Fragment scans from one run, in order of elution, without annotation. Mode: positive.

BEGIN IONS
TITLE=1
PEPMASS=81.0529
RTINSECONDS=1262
53.0390 1
54.0423 1
63.0067 7
64.0145 2
64.9859 1
65.9938 22
79.0544 2
81.0530 100
END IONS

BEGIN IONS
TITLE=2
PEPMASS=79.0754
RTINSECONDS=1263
61.0109 34
62.0187 8
62.9901 4
63.9979 100
END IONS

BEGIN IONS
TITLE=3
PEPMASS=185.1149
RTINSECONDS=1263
55.9414 3
71.9271 2
99.1080 2
129.0185 3
139.0426 3
143.0860 3
157.1018 8
170.1099 3
185.1152 100
END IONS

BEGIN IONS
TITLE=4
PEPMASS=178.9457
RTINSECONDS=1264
62.9819 3
87.0476 1
133.1010 2
148.9354 68
165.0063 2
178.9460 100
END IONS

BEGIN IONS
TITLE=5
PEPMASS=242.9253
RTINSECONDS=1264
58.0055 23
94.9949 20
95.0854 21
106.9508 100
180.0633 41
187.1486 37
225.1275 25
END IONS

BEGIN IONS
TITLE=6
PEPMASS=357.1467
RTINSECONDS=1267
50.0051 1
62.9820 1
71.9686 1
77.0728 1
115.0036 1
128.9924 1
129.9744 1
132.1353 1
135.0036 1
335.9037 1
357.1476 100
END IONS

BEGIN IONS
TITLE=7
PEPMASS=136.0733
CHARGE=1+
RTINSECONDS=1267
66.9871 14
136.0759 100
END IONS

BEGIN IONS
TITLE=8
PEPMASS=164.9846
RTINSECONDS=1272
62.9820 3
68.9823 3
86.9929 7
101.0086 12
104.9636 3
105.0035 12
118.9801 3
119.0192 100
119.0855 3
123.0139 3
133.0348 33
137.0297 32
137.0961 2
151.0457 12
END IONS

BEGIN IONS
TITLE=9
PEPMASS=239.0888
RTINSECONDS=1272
55.9120 3
89.0599 4
90.9768 8
183.1178 4
239.0895 100
END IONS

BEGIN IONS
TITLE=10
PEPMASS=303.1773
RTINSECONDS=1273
61.0668 1
62.9818 1
66.9049 1
109.1014 1
135.1170 2
149.0962 1
149.1326 1
149.8290 1
154.8649 1
163.1479 1
215.1784 1
237.0751 1
244.8128 1
285.1456 1
303.1772 100
END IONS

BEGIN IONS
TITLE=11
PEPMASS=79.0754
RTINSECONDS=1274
61.0109 34
62.0187 8
62.9901 4
63.9979 100
END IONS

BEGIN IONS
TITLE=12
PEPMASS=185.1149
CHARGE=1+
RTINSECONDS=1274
69.0334 3
76.0345 3
98.0363 3
114.9361 3
139.0420 5
157.1020 8
166.1025 4
185.1152 100
END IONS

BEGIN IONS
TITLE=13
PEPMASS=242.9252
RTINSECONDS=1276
59.9264 24
62.9821 22
83.0369 27
84.9955 25
106.9508 100
180.0635 70
211.8387 29
215.1420 30
END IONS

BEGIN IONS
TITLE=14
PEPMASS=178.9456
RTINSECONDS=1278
55.0107 2
62.9818 3
89.9470 2
111.9913 2
119.0858 2
131.1431 2
146.9120 2
147.0450 2
148.9354 78
159.2093 2
161.0593 2
165.0070 3
178.9460 100
END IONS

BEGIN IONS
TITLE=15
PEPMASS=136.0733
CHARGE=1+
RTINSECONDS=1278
74.9113 19
86.1031 21
98.9535 19
104.1272 21
125.1068 18
136.0759 100
END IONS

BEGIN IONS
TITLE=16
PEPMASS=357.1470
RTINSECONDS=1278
61.9681 1
62.9819 2
238.0545 1
357.1478 100
END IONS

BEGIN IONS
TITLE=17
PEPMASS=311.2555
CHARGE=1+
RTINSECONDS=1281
57.0702 5
58.0256 3
62.9819 3
63.0237 3
69.0700 3
81.0701 7
83.0856 3
95.0858 3
97.1012 4
135.0441 5
142.9386 8
150.9227 3
161.0963 8
235.2800 3
279.1003 4
311.2558 100
END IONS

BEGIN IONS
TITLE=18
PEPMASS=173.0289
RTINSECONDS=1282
116.9664 6
130.9821 10
144.9977 10
156.9978 6
159.0134 100
173.0291 26
END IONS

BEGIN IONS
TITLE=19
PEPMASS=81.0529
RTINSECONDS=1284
54.0422 1
63.0066 7
64.0145 2
64.9859 1
65.9937 21
79.0543 2
81.0529 100
END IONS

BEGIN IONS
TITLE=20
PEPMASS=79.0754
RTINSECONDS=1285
61.0109 35
62.0187 8
62.9901 4
63.9979 100
END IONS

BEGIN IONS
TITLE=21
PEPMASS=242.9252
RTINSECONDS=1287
60.0459 25
62.9819 33
82.9836 26
86.0329 29
105.0336 42
106.9506 100
180.0634 59
209.0314 68
END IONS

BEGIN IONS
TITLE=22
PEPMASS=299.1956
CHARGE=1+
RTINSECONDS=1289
57.0702 3
62.9820 3
83.0048 2
109.1011 2
238.8885 2
255.0055 2
289.3203 2
299.1964 100
END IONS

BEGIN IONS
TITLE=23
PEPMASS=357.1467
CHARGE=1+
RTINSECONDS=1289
62.9819 3
65.9509 2
80.9480 4
86.0654 2
115.8966 3
138.9292 2
164.0525 2
168.0712 2
177.0926 2
234.8744 2
306.7790 2
351.8786 2
357.1475 100
END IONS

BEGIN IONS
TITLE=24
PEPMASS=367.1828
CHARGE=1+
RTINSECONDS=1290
90.9769 10
95.0858 3
208.1162 3
285.2986 4
299.1960 100
END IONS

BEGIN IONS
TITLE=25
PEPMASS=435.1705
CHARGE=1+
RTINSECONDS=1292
90.9769 26
299.1960 100
END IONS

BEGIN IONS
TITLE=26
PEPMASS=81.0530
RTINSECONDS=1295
53.0389 1
54.0423 1
63.0067 7
64.0145 2
64.9859 1
65.9937 21
79.0544 2
81.0529 100
END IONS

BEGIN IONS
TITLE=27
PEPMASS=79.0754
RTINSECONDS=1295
61.0109 34
62.0187 8
62.9901 3
63.9979 100
END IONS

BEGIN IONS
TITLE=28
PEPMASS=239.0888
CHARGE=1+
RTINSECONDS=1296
57.0702 10
62.9823 4
69.0701 3
71.0857 6
83.0858 6
85.1012 4
86.1219 3
89.0599 4
95.0858 9
95.0923 3
170.9796 4
225.0014 3
225.0430 5
225.0546 4
239.0897 100
END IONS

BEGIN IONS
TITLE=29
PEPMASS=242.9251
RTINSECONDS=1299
64.9231 20
78.9044 22
105.0340 27
106.9509 100
159.0808 23
180.0635 76
187.1121 24
197.0901 30
END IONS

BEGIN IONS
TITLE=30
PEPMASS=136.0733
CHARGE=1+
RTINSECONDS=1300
82.0595 17
101.8556 16
136.0759 100
END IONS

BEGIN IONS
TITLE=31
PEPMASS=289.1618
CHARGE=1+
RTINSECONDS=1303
62.9819 1
87.9086 1
90.9768 1
101.8661 1
114.0254 1
183.7906 1
186.0011 1
204.1001 2
289.1624 100
END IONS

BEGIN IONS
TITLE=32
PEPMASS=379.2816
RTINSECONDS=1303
62.9819 23
74.8855 14
90.9769 15
95.0978 15
106.9508 40
146.1455 16
215.0487 17
319.8240 20
343.0838 18
349.9472 16
379.2831 100
END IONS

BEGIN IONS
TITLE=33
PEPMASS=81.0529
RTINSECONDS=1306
53.0389 1
54.0423 1
63.0067 7
64.0145 2
64.9859 1
65.9937 19
79.0544 2
81.0530 100
END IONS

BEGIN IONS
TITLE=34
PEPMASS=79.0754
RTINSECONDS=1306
61.0109 34
62.0187 9
62.9901 4
63.9979 100
END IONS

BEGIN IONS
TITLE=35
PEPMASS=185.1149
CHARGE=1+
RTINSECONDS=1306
84.0277 2
129.0187 5
139.0423 9
157.1016 7
165.1317 2
185.1152 100
END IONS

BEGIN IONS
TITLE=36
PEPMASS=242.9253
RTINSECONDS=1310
89.9558 21
95.0856 36
106.9508 100
169.8951 23
180.0638 78
215.0888 22
END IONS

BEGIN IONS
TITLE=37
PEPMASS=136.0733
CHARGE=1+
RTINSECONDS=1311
129.9397 15
130.0807 16
136.0759 100
END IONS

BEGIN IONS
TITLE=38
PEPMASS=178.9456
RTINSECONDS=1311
62.9820 2
148.9354 75
165.0060 2
178.9460 100
END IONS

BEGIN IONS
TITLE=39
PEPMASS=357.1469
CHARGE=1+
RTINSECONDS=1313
82.0706 2
96.0613 2
135.1173 2
142.9383 2
183.7827 2
199.1551 2
209.1697 4
357.1476 100
END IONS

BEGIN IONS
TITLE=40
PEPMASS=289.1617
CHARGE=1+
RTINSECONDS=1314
56.9126 1
62.9821 1
89.8907 1
90.9767 1
91.9928 1
109.1014 1
156.1225 1
204.0998 1
210.1739 1
271.1698 1
289.1625 100
END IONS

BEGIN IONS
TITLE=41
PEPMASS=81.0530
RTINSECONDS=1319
53.0389 1
54.0422 1
63.0067 7
64.0145 2
64.9859 1
65.9937 21
79.0544 2
81.0530 100
END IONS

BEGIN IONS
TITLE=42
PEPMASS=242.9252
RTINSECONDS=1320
62.9989 26
73.9137 29
89.9265 28
89.9787 27
95.0857 40
106.9508 100
109.1011 31
143.1740 32
180.0634 91
238.7614 37
END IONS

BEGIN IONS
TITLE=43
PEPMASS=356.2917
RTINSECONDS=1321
73.1012 6
76.0463 5
82.9623 6
142.9389 17
356.2871 100
END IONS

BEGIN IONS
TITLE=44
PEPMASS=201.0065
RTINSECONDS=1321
64.9777 100
113.0912 31
END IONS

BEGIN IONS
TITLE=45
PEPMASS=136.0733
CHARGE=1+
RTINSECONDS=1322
54.9845 17
80.0498 16
136.0760 100
END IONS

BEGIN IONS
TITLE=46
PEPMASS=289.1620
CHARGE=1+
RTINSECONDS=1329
64.0697 1
65.0349 1
120.9664 1
166.0029 1
204.1001 1
289.1625 100
END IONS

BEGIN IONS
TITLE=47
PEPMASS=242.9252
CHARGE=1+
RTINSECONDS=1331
52.0046 26
90.9767 32
95.0470 31
106.9509 100
123.0995 23
149.0619 24
176.2198 26
180.0634 58
240.8644 27
END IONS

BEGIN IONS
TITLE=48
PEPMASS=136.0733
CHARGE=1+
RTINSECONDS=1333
51.0333 14
127.1087 15
136.0755 100
END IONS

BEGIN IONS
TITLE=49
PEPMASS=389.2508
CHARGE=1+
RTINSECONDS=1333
57.0865 1
122.9347 1
142.9823 1
162.9761 1
163.0489 1
201.0469 1
331.2109 1
347.2643 1
357.1472 15
389.2510 100
END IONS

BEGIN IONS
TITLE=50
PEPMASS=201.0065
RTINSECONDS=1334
64.9776 100
69.0056 57
86.0064 55
93.9551 54
159.1180 81
170.9736 51
187.9404 59
END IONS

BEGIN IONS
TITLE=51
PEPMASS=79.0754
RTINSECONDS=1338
61.0108 34
62.0187 8
62.9901 4
63.9979 100
END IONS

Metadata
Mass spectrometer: Q Exactive HF
Setting: river, Luxembourg monitoring
Method: LC-HRMS Q Exactive HF, positive mode
Extract: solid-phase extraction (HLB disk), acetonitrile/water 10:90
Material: river surface water
Study: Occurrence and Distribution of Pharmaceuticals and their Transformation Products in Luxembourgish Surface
